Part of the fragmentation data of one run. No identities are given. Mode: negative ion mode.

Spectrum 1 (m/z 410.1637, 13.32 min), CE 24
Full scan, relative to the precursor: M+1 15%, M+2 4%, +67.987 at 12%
m/e: 52.043 61.987 92.071 92.076 94.088 146.965 211.191 248.872 311.172 325.185 326.190
Int.: 5 11 8 16 6 10 7 7 7 100 24

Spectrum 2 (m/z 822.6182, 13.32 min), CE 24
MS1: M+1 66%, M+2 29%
m/e: 61.987 92.075 136.085 308.047 354.710 454.678 607.132
Int.: 100 11 4 4 4 5 4

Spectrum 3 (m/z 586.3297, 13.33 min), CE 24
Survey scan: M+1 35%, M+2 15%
m/e: 61.987 92.045 92.074 100.967 146.964 322.011 534.523
Int.: 100 11 16 9 10 13 11

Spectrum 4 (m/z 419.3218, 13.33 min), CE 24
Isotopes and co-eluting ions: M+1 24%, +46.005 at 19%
m/e: 50.061 56.084 59.012 61.987 92.072 204.166 211.780 266.004 270.267 335.148 417.208
Int.: 27 29 100 79 41 35 39 36 44 39 48

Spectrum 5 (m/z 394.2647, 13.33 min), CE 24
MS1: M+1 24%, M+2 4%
m/e: 58.892 59.013 60.016 61.987 67.026 146.965 164.160 181.120 219.887 222.879 231.261 311.170 312.171 325.186 326.190
Int.: 6 100 9 43 7 8 8 7 8 7 8 72 8 65 22

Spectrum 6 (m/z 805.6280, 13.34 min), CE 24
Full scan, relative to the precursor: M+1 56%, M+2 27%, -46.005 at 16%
m/e: 119.854 279.809 627.524 628.523 702.206 759.616 760.619
Int.: 13 12 100 48 12 50 19

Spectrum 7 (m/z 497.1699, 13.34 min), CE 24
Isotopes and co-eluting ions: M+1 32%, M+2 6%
m/e: 61.987 146.965 217.034 354.986 497.171
Int.: 13 27 12 12 100

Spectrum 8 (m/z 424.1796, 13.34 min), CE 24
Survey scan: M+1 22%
m/e: 61.987 78.877 262.274 298.046 339.201 340.204 424.180
Int.: 26 8 9 9 100 23 12

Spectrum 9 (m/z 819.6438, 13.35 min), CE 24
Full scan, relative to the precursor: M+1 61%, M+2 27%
m/e: 61.987 127.866 146.964 158.799 183.901 203.876 258.134 267.939 397.467 627.522 628.526 758.241 759.616 760.618
Int.: 37 13 12 12 11 11 11 11 16 100 21 15 24 20

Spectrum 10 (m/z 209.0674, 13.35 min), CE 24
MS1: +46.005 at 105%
m/e: 59.013 61.987 76.969 89.925 107.926 117.946 119.962 127.000 164.894 191.056 207.012 209.067
Int.: 14 60 38 21 19 22 46 18 23 30 45 100

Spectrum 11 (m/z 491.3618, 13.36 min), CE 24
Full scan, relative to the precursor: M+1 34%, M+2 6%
m/e: 66.928 82.974 92.073 146.965 210.843 287.058 358.195
Int.: 46 56 100 100 65 59 76

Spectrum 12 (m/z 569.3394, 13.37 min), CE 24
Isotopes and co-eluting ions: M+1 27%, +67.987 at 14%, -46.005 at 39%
m/e: 61.987 66.008 99.034 304.239 391.235 404.700 445.520 497.310
Int.: 38 27 33 34 100 43 38 41

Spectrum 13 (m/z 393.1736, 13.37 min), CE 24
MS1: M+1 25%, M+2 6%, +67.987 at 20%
m/e: 59.013 60.016 61.959 61.987 103.113 118.906 129.051 135.033 146.965 255.232 311.169 312.173 325.185 326.188 331.267
Int.: 100 4 2 11 2 2 2 2 2 2 16 5 22 5 2

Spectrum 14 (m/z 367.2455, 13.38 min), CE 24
m/e: 61.987 146.965 297.153 298.156
Int.: 100 45 71 43

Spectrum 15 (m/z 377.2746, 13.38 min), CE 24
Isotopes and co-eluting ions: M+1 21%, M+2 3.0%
m/e: 61.987 64.021 65.581 67.662 92.073 173.374
Int.: 100 49 55 51 74 74

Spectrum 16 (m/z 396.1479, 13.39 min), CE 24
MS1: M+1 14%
m/e: 61.987 92.074 146.965 190.864 266.743 311.170 312.173 339.198
Int.: 37 8 9 7 6 100 30 14

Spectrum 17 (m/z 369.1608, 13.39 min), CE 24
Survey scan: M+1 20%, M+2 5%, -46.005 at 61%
m/e: 61.987 109.073 119.033 146.966 311.169 367.359
Int.: 79 30 29 38 100 70

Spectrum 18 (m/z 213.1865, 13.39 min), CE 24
m/e: 59.012 61.987 83.024 92.073 124.958 131.026 151.814 167.872 168.989 180.033 197.992 211.169 213.186
Int.: 16 62 8 9 22 7 8 13 30 26 19 9 100

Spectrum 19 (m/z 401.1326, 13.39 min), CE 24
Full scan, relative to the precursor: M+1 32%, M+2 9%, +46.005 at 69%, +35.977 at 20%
m/e: 61.987 146.965 162.981 269.036 270.036 325.191
Int.: 19 21 14 100 22 15

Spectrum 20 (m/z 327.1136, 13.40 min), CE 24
m/e: 183.012 311.169 325.185
Int.: 1 1 100

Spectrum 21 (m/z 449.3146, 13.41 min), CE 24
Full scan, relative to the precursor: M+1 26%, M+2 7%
m/e: 57.969 61.987 146.965 198.216 221.975 266.119 269.034 297.154
Int.: 62 100 99 67 63 66 92 88

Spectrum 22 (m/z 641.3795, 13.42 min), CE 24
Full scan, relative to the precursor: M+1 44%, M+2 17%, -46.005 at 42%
m/e: 51.938 61.987 80.924 81.032 92.071 92.076 103.963 178.893 324.319 378.220 384.725 463.272 464.268 505.318 516.315 591.289 604.544
Int.: 28 43 31 40 44 77 32 34 41 37 37 100 44 49 46 43 40

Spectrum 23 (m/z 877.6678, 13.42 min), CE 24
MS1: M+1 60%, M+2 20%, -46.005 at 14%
m/e: 61.987 83.887 105.051 208.815 254.819 396.317 699.552 728.828 815.498
Int.: 69 68 76 90 83 100 94 91 98

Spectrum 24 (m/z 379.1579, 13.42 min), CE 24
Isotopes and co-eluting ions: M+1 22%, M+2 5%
m/e: 61.987 103.109 146.966 168.032 297.154 311.169 312.173
Int.: 14 6 9 7 26 100 22

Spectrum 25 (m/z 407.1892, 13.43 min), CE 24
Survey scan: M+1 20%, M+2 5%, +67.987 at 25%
m/e: 52.946 61.987 92.076 127.120 145.840 146.964 325.187 339.201 340.204
Int.: 9 20 19 11 11 13 90 100 21

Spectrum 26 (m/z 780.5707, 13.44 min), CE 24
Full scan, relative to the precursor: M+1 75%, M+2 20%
m/e: 54.901 61.987 146.966 352.964 602.666 671.448 731.296 778.382
Int.: 6 100 10 9 9 11 9 10

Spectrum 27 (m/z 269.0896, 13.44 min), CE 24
m/e: 59.012 61.987 82.037 99.088 250.105 267.197 267.233
Int.: 100 10 8 9 10 9 17

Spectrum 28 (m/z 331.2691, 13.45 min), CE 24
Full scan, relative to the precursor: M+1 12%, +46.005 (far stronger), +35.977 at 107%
m/e: 61.987 102.853 112.985 159.142 183.991 248.906 331.269
Int.: 22 16 38 20 17 20 100

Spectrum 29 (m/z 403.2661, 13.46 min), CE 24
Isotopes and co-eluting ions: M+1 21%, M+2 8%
m/e: 51.896 52.974 61.987 92.072 92.077 100.084 146.965 269.035 270.037 323.352 403.265
Int.: 12 9 29 24 15 11 14 24 14 13 100

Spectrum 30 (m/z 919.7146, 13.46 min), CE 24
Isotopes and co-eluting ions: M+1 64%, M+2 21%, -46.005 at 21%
m/e: 115.919 195.193 281.006 656.541 741.609
Int.: 28 26 27 27 100

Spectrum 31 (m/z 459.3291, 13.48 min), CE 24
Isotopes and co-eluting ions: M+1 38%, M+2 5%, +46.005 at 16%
m/e: 51.037 61.987 92.071 92.076 112.985 222.953 239.193 256.798 357.904 368.095 459.328
Int.: 5 3 3 6 3 3 3 3 3 3 100

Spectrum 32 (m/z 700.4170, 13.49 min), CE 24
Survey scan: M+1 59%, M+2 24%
m/e: 61.987 81.030 92.075 110.138 228.971 339.204
Int.: 100 5 11 5 6 7

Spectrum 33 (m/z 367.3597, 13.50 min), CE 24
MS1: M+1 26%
m/e: 56.109 58.367 61.399 61.677 61.987 262.637 297.154 350.458 367.359
Int.: 1 1 1 1 5 1 3 2 100

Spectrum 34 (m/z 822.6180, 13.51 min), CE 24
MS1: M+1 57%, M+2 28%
m/e: 61.987 73.093 80.896 92.075 119.066 190.892 543.868 624.523 628.520
Int.: 100 3 4 6 4 4 5 5 8

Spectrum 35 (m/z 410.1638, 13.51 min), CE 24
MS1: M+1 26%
m/e: 61.987 63.904 70.002 75.904 92.073 218.880 224.266 233.091 247.955 325.185 326.189 337.346 391.235
Int.: 17 6 6 6 17 7 8 7 7 100 19 7 7

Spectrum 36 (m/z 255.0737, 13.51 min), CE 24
m/e: 61.987 253.218
Int.: 25 100

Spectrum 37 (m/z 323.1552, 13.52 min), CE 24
m/e: 50.930 61.987 115.919 191.056 255.233 262.021 323.159
Int.: 20 32 26 39 77 29 100

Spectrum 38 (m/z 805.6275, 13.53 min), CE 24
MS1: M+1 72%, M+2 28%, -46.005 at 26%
m/e: 61.987 73.024 92.076 92.883 155.867 171.091 213.193 311.054 342.770 627.524 628.525 696.209 759.621 760.619 799.629
Int.: 9 10 16 11 10 11 12 12 11 100 32 13 25 23 12

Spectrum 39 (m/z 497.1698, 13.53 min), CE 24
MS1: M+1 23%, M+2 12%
m/e: 61.987 92.073 146.965 171.983 455.530 497.167
Int.: 24 26 35 24 15 100

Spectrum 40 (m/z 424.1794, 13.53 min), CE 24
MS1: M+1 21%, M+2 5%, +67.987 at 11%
m/e: 61.987 82.046 84.119 92.073 325.187 339.201 340.204 340.306
Int.: 37 10 12 17 16 100 24 13

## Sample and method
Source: Homo sapiens
Instrument: Thermo Q Exactive Orbitrap
Genotype: IFITM3 overexpression
Strain: K562
Material: cultured cells
This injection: group: K562 Oe-IFITM3; chromatography: Reversed phase; ACQUITY UPLC HSS T3 (150 x 2.1mm,1.8um)
Data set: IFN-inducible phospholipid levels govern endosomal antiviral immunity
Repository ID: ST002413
